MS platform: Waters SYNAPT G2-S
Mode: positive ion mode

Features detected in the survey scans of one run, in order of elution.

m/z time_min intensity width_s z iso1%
727.431 22.63 3.1e2 6 - -
951.294 22.63 2.8e2 2 - -
540.454 22.63 4.0e2 3 - -
514.299 22.63 2.7e2 6 - -
314.885 22.64 4.4e2 2 - -
752.521 22.65 2.8e2 4 - -
617.339 22.65 4.9e2 2 - -
488.365 22.65 3.8e2 2 - -
337.790 22.65 3.0e2 2 - -
309.329 22.65 2.9e2 1 - -
762.514 22.65 2.7e2 3 - -
444.339 22.65 3.7e2 6 1 38
368.427 22.65 3.2e2 2 - -
305.894 22.65 2.8e2 5 - -
427.310 22.66 2.6e2 2 - -
664.468 22.67 4.9e2 4 - -
629.507 22.67 2.8e2 11 - -
1052.340 22.68 3.8e2 3 - -
171.115 22.70 2.7e2 5 - -
386.751 22.71 2.9e2 3 - -
576.418 22.72 4.8e2 7 - -
492.286 22.72 3.9e2 7 - -
612.377 22.72 3.0e2 4 - -
413.330 22.72 2.9e2 1 - -
262.984 22.72 4.9e2 3 - -
431.313 22.72 4.5e2 2 - -
620.438 22.72 4.2e2 2 - -
570.462 22.72 3.5e2 10 - -
125.109 22.72 2.9e2 5 - -
866.205 22.72 2.7e2 10 - -
617.337 22.73 5.1e2 2 - -
325.216 22.73 4.9e2 4 - -
327.375 22.73 4.3e2 2 - -
806.561 22.73 3.5e2 3 - -
198.162 22.73 3.1e2 12 - -
497.429 22.73 2.7e2 10 - -
369.246 22.73 3.1e2 7 - -
672.532 22.74 4.6e2 7 - -
505.326 22.74 2.9e2 4 - -
301.287 22.74 2.8e2 6 - -
1054.357 22.74 4.0e2 7 - -
503.304 22.74 3.5e2 5 - -
429.321 22.74 3.4e2 3 - -
388.183 22.74 3.0e2 10 - -
331.717 22.74 2.6e2 5 - -
727.429 22.75 5.0e2 8 - -
512.420 22.75 4.1e2 8 - -
320.245 22.75 3.8e2 5 - -
951.306 22.75 3.8e2 10 - -
763.525 22.75 3.1e2 6 - -
505.332 22.75 3.0e2 2 - -
342.726 22.75 4.6e2 2 - -
951.295 22.75 3.8e2 9 - -
365.140 22.75 3.6e2 5 - -
621.449 22.75 2.9e2 2 - -
463.313 22.75 4.3e2 4 - -
916.216 22.75 4.1e2 7 - -
335.347 22.75 3.8e2 4 - -
878.647 22.75 3.3e2 4 - -
655.408 22.75 2.6e2 3 - -
1052.345 22.76 5.0e2 3 - -
577.324 22.76 3.7e2 2 - -
611.352 22.76 2.8e2 2 - -
424.334 22.76 3.9e2 2 - -
517.290 22.76 3.6e2 2 - -
485.317 22.76 3.5e2 4 - -
501.382 22.77 2.8e2 8 - -
315.218 22.77 2.6e2 3 - -
653.414 22.78 4.9e2 2 - -
320.240 22.78 2.9e2 3 - -
559.323 22.78 4.2e2 2 - -
538.363 22.78 3.4e2 4 - -
760.537 22.78 5.0e2 4 - -
386.751 22.78 4.5e2 2 - -
333.266 22.78 4.3e2 2 - -
424.371 22.78 3.9e2 1 - -
239.151 22.78 2.7e2 6 - -
290.892 22.79 4.0e2 4 - -
452.400 22.79 3.9e2 3 - -
342.723 22.79 3.8e2 4 - -
760.578 22.79 2.9e2 2 - -
337.287 22.79 3.1e2 5 - -
320.298 22.79 3.1e2 10 - -
633.350 22.79 3.1e2 5 - -
488.355 22.79 2.8e2 2 - -
505.273 22.80 5.0e2 8 - -
240.235 22.80 3.3e2 5 - -
365.142 22.80 3.3e2 4 - -
654.410 22.80 3.1e2 4 - -
308.711 22.80 2.9e2 5 2 55
503.304 22.80 3.5e2 2 - -
614.490 22.80 3.4e2 3 - -
790.600 22.81 4.4e2 2 - -
310.211 22.81 3.4e2 3 - -
143.020 22.81 2.6e2 6 - -
337.361 22.81 4.2e2 2 - -
1068.303 22.81 4.1e2 2 1 60
339.936 22.81 2.9e2 3 - -
413.269 22.82 3.6e2 6 - -
343.228 22.82 3.2e2 3 - -
